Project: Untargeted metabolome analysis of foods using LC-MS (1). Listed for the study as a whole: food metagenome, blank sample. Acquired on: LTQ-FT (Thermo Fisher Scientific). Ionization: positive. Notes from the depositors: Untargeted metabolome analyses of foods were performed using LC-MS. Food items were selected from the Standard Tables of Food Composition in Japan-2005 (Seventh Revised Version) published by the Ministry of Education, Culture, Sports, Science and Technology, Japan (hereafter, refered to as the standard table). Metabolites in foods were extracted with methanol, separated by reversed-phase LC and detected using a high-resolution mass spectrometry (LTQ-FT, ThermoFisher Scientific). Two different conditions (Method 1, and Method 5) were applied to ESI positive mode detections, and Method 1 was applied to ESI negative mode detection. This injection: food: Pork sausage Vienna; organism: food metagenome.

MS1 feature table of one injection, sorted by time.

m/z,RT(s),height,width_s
438.165,594,2.3e5,39
519.196,594,1.4e5,37
681.242,594,1.3e5,35
600.217,594,1.2e5,35
762.268,594,9.8e4,30
357.139,599,2.0e5,42
875.321,612,4.4e5,32
276.113,612,1.4e5,45
713.269,616,7.6e5,32
198.087,616,2.0e5,32
939.373,616,1.7e5,32
227.113,619,2.0e6,39
551.218,619,7.7e5,32
777.322,619,3.2e5,27
905.426,619,1.3e5,14
747.089,619,9.9e4,27
841.379,619,9.5e4,23
453.219,623,2.3e6,31
389.166,623,4.6e5,35
615.273,623,3.1e5,31
485.344,623,2.1e5,49
679.324,623,2.0e5,23
467.235,623,1.1e5,31
475.202,631,9.7e5,20
767.252,631,4.2e5,20
723.289,631,2.8e5,21
677.202,631,1.9e5,16
632.220,631,1.3e5,16
411.148,631,1.0e5,21
519.166,634,1.0e6,56
497.184,634,5.3e5,32
835.238,634,1.6e5,25
553.160,634,1.5e5,32
687.252,634,1.4e5,21
681.219,634,1.3e5,32
439.164,634,1.2e5,21
395.122,634,9.6e4,52
659.235,634,9.3e4,25
587.154,638,7.6e5,44
621.147,638,1.3e5,21
599.085,638,1.2e5,28
507.153,638,1.1e5,25
575.138,638,1.0e5,21
655.140,643,7.5e5,36
723.128,643,6.2e5,32
565.090,643,1.6e5,24
701.065,643,1.2e5,16
643.130,643,1.1e5,21
689.134,643,1.0e5,16
757.125,643,1.0e5,21
611.015,647,7.6e5,28
791.116,647,5.4e5,32
859.103,647,3.0e5,32
927.088,647,2.4e5,24
667.071,647,1.6e5,20
497.101,647,1.3e5,28
626.990,647,9.6e4,20
883.956,647,9.5e4,16
677.021,647,9.5e4,52
679.002,651,7.1e5,28
746.988,651,6.8e5,28
543.027,651,6.7e5,32
814.976,651,5.6e5,28
950.953,651,3.5e5,24
294.939,651,3.3e5,28
566.888,651,3.2e5,24
1018.941,651,2.2e5,15
645.009,651,1.4e5,20
803.040,651,1.3e5,24
622.942,651,1.0e5,16
475.040,655,5.6e5,28
407.052,655,5.5e5,36
882.964,655,4.1e5,40
634.876,655,3.1e5,28
226.951,655,3.1e5,28
702.862,655,2.9e5,28
362.926,655,2.7e5,28
498.901,655,2.6e5,20
656.143,655,1.9e5,32
838.837,655,1.8e5,20
577.021,655,1.4e5,28
1122.346,655,1.0e5,24
339.065,659,5.2e5,40
770.851,659,2.2e5,20
870.875,659,1.6e5,23
429.116,659,1.5e5,52
463.110,659,1.2e5,40
271.077,662,6.3e5,40
346.910,666,2.4e5,16
962.242,666,1.6e5,75
391.037,666,1.4e5,16
249.095,670,8.4e5,52
278.923,670,3.3e5,16
767.256,670,3.1e5,24
518.839,670,2.6e5,20
535.139,670,2.3e5,16
369.054,670,1.8e5,16
1013.315,674,3.4e5,21
689.211,678,2.7e6,21
851.264,678,1.3e6,20
757.198,678,8.0e5,12
919.253,678,2.6e5,25
843.091,678,1.6e5,57
959.680,678,1.2e5,64
847.054,683,1.6e5,24
749.167,683,1.6e5,16
560.320,691,1.2e5,100
585.117,695,7.9e5,16
241.129,695,3.8e5,16
964.818,695,2.2e5,34
705.183,695,2.0e5,31
748.641,695,1.2e5,95
613.690,695,1.1e5,29
527.158,699,3.9e6,20
1031.327,699,1.8e6,15
543.132,699,1.1e6,20
674.153,699,3.1e5,21
561.192,699,1.9e5,91
967.418,699,1.7e5,70
614.738,699,1.7e5,82
516.973,699,1.5e5,54
1120.609,699,1.5e5,42
612.642,699,1.3e5,67
707.220,702,1.5e7,19
365.105,702,5.1e6,22
869.272,702,4.2e6,19
723.193,702,1.9e6,13
381.079,702,1.8e6,15
258.110,702,1.8e6,17
432.170,702,6.8e5,13
885.248,702,6.7e5,17
622.207,702,6.5e5,15
777.244,702,4.7e5,13
406.131,702,2.5e5,15
1193.384,702,1.9e5,15
652.228,706,5.6e6,15
615.190,706,8.9e5,13
994.353,706,7.5e5,14
814.284,706,6.4e5,15
148.060,706,4.8e5,15
957.313,706,4.0e5,15
1156.397,706,3.1e5,15
490.176,710,1.2e7,20
685.238,710,2.3e6,14
847.291,710,5.6e5,20
468.138,710,2.4e5,16
829.279,710,1.9e5,16
827.176,710,1.4e5,17
667.227,712,6.6e5,16
162.112,712,4.1e5,13
649.218,712,3.5e5,16
441.100,714,3.1e5,14
945.265,714,2.2e5,9
487.165,714,2.1e5,18
603.151,714,1.7e5,9
783.214,717,1.3e6,14
456.182,717,6.3e5,11
325.112,717,4.1e5,11
833.303,717,3.7e5,11
1174.402,717,2.9e5,9
360.149,717,2.7e5,25
505.175,717,2.1e5,14
702.265,717,1.6e5,21
227.125,717,1.4e5,9
1049.336,719,6.6e5,9
503.208,719,1.5e5,9
1107.286,719,1.3e5,21
636.244,721,6.5e5,12
838.288,721,5.7e5,15
245.135,721,3.8e5,12
798.298,721,1.3e5,24
474.192,723,1.0e6,12
496.174,723,5.7e5,18
263.146,726,4.6e6,13
736.331,726,1.4e6,13
998.470,726,8.3e5,8
889.381,726,5.1e5,10
1020.450,726,4.8e5,10
758.311,726,4.4e5,16
867.402,726,3.7e5,8
627.242,726,3.7e5,16
394.215,726,3.0e5,10
623.261,726,2.2e5,10
517.715,726,1.7e5,18
774.285,726,1.2e5,17
759.324,726,1.1e5,10
1127.647,726,1.0e5,26
525.284,728,4.4e6,13
656.354,728,2.2e6,10
787.421,728,1.6e6,10
809.403,728,6.3e5,10
678.335,728,4.3e5,10
132.077,728,3.5e5,18
843.090,728,3.0e5,22
547.267,728,2.7e5,13
416.197,728,2.7e5,13
562.951,728,2.3e5,16
754.330,728,2.3e5,10
562.072,728,2.2e5,18
673.217,728,1.9e5,18
747.088,728,1.6e5,16
677.021,728,1.6e5,18
748.642,728,1.5e5,12
563.831,728,1.3e5,24
839.161,728,1.2e5,18
1124.119,728,1.1e5,24
249.155,731,5.5e5,19
285.127,731,1.0e5,11
725.222,734,1.3e5,16
619.204,737,2.0e5,14
712.167,740,5.2e5,15
734.150,740,1.3e5,12
277.089,740,1.2e5,15
348.070,745,1.7e6,15
695.133,745,7.2e5,12
852.241,745,1.9e5,15
370.052,745,1.6e5,15
703.189,752,3.9e5,22
339.092,752,3.3e5,22
865.241,752,1.3e5,18
486.144,752,1.0e5,22
361.074,756,3.9e5,22
699.158,756,2.8e5,15
527.158,756,2.5e5,37
377.048,756,1.1e5,18
677.175,756,9.3e4,14
364.065,763,1.7e5,15
687.138,767,4.3e5,15
713.154,767,3.0e5,27
712.111,767,2.4e5,15
875.205,767,1.4e5,31
1089.113,767,1.3e5,20
1061.197,767,1.2e5,20
697.100,770,1.6e7,16
349.054,770,5.4e6,20
1045.147,770,2.3e6,16
719.083,770,1.4e6,20
691.170,770,1.2e6,20
1067.131,770,6.0e5,16
853.224,770,5.6e5,20
371.036,770,3.6e5,27
735.059,770,2.7e5,16
1015.277,770,2.1e5,23
496.107,770,1.3e5,23
447.031,770,1.2e5,20
961.206,774,3.2e5,16
640.149,774,2.3e5,16
247.042,774,1.7e5,31
387.010,774,9.7e4,23
613.159,778,9.3e5,16
307.083,778,3.1e5,16
667.228,786,9.8e4,35
622.254,794,3.8e5,16
517.717,802,1.0e5,28
699.220,805,6.9e6,10
405.126,805,2.9e6,10
861.273,805,2.8e6,10
229.154,805,2.5e6,13
576.171,805,1.6e6,10
567.178,805,1.1e6,10
245.149,805,6.3e5,10
432.143,805,5.3e5,13
262.128,805,4.5e5,10
843.092,805,2.7e5,14
721.202,805,2.5e5,17
962.237,805,2.2e5,29
750.204,805,2.0e5,14
516.971,805,1.9e5,14
614.736,805,1.9e5,14
519.209,805,1.8e5,17
612.642,805,1.7e5,18
747.086,805,1.7e5,10
560.317,805,1.4e5,14
677.017,805,1.4e5,17
562.071,805,1.3e5,17
959.678,805,1.3e5,10
537.168,808,5.7e6,10
269.088,808,2.5e6,13
310.176,808,6.8e5,14
612.214,808,5.9e5,10
559.151,808,2.1e5,14
666.131,808,2.1e5,21
935.308,812,1.6e5,21
259.092,827,1.1e5,16
634.219,827,9.6e4,19
636.270,838,1.8e5,13
474.217,838,1.5e5,13
667.227,851,1.4e5,200
684.254,851,9.2e4,66
636.269,861,2.5e5,23
474.217,861,2.4e5,19
798.321,864,3.8e5,22
960.372,864,1.4e5,25
689.209,874,4.5e5,78
365.105,889,2.3e5,212
851.262,893,3.3e5,51
829.280,898,2.7e5,47
1013.315,937,1.2e5,93
991.332,945,2.1e5,64
348.070,1090,2.4e5,21
349.054,1124,1.3e6,12
853.219,1124,1.7e5,12
229.154,1132,8.8e5,15
641.212,1132,2.7e5,11
562.949,1132,1.3e5,19
614.739,1132,1.2e5,27
843.094,1132,1.0e5,23
563.831,1132,9.4e4,15
593.192,1139,1.2e6,14
612.213,1139,4.1e5,10
268.140,1139,1.4e5,10
567.178,1139,1.2e5,23
636.269,1142,1.7e5,15
474.217,1142,1.5e5,12
935.307,1153,2.2e5,16
883.254,1153,1.4e5,13
431.140,1155,7.2e6,13
861.273,1155,2.2e6,13
773.255,1155,2.5e5,13
453.122,1155,2.0e5,19
446.151,1158,1.1e5,16
392.111,1172,2.9e5,18
593.193,1172,1.2e5,14
284.098,1176,2.5e5,16
660.192,1176,1.6e5,14
699.220,1176,1.3e5,20
611.203,1176,1.2e5,22
269.088,1179,3.5e6,16
552.179,1179,5.1e5,13
773.255,1179,2.2e5,24
382.146,1179,1.0e5,16
537.168,1183,7.1e6,19
1073.328,1183,3.6e5,12
805.249,1183,9.8e4,12
559.150,1186,3.4e5,24
400.180,1188,6.7e5,13
351.175,1191,1.2e5,14
636.269,1193,2.6e5,19
474.217,1193,2.3e5,22
798.320,1193,1.6e5,22
593.192,1218,1.6e5,19
310.175,1366,3.1e5,86
263.069,1445,1.3e5,21
464.249,1585,1.7e5,50
166.086,1588,4.8e5,30
385.196,1588,1.3e5,30
277.129,1629,4.1e5,34
220.118,1680,1.2e5,26
247.128,1788,1.4e5,23
261.144,1795,1.2e5,23
911.507,1805,9.7e4,23
456.258,1809,3.5e5,31
232.154,1834,3.8e5,30
291.100,1864,1.8e5,21
229.154,1885,1.5e5,32
720.150,1912,2.8e5,32
719.899,1912,1.7e5,32
576.322,1912,1.1e5,32
576.523,1912,1.1e5,32
684.137,1933,6.8e5,35
683.887,1933,4.5e5,30
547.512,1933,1.2e5,35
547.712,1933,1.2e5,25
652.858,1938,2.4e5,30
723.034,1963,2.4e5,37
281.113,1994,1.1e5,23
205.097,1998,7.3e5,22
231.170,1998,2.0e5,22
409.186,1998,1.3e5,22
755.408,2012,2.2e5,52
291.101,2012,1.5e5,24
756.412,2016,1.9e5,48
755.910,2027,1.1e5,53
826.947,2037,2.2e5,37
952.512,2080,5.7e5,37
635.344,2080,5.1e5,37
728.059,2096,3.0e5,16
295.128,2117,1.3e5,26
246.170,2156,9.6e4,33
265.154,2186,1.5e5,26
948.260,2196,2.4e5,37
948.511,2196,2.3e5,49
948.009,2196,1.1e5,31
320.124,2207,1.9e5,21
245.186,2212,1.3e5,28
377.145,2297,1.3e5,22
356.185,2336,9.2e4,25
664.373,2374,1.7e5,21
996.558,2374,1.2e5,21
810.897,2405,7.2e5,21
810.646,2405,4.3e5,21
873.239,2410,2.4e5,31
873.438,2410,2.4e5,16
873.639,2410,1.5e5,16
727.699,2410,1.1e5,16
876.041,2415,7.6e5,21
875.842,2415,6.2e5,16
876.242,2415,6.0e5,21
730.202,2415,5.7e5,21
876.443,2415,4.8e5,21
